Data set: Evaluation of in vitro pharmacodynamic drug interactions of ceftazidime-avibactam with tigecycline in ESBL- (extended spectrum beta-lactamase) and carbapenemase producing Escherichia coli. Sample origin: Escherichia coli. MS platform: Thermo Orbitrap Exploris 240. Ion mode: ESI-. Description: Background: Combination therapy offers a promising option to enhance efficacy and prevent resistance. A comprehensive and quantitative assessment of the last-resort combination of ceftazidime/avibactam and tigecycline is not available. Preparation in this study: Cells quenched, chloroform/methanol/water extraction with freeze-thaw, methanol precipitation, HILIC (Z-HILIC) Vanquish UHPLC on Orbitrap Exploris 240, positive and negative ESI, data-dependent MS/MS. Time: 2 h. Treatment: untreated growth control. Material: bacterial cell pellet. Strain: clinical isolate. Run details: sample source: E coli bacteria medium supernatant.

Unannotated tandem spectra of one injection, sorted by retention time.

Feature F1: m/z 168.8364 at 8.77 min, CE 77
strong (>30%): 168.8368 143.5652 131.4450 75.2698 44.9288 43.0186 40.8398

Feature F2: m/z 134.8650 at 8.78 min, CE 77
strong (>30%): 134.8656
weak (<5%): 123.8286 99.9258

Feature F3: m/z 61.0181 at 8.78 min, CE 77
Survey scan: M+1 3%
strong (>30%): 61.0181

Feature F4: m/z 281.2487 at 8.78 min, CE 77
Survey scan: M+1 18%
strong (>30%): 281.2485
weak (<5%): 281.2883 281.2133

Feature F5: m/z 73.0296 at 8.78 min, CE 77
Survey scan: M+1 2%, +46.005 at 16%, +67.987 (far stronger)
strong (>30%): 73.0296
medium (5-30%): 40.1945

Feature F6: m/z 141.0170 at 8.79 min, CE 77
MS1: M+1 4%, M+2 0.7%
strong (>30%): 59.0139

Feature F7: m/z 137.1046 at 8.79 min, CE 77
strong (>30%): 137.1047
weak (<5%): 72.9415 72.9357 58.0273

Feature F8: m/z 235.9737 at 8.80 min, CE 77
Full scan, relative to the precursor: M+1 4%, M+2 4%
strong (>30%): 59.0139
medium (5-30%): 182.0479 137.6742 102.7035 90.1351 85.7459 82.7494 57.1974

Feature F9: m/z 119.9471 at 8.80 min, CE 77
strong (>30%): 61.9884
medium (5-30%): 108.0336 45.9935

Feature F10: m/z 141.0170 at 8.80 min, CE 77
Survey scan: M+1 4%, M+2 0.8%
strong (>30%): 60.0173 59.0139
weak (<5%): 136.4200 130.5719 122.0740 86.3557

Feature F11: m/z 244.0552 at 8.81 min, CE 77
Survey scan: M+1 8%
strong (>30%): 159.0775 61.9884
medium (5-30%): 66.3170 54.1086

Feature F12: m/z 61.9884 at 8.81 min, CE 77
strong (>30%): 61.9885
medium (5-30%): 45.9935
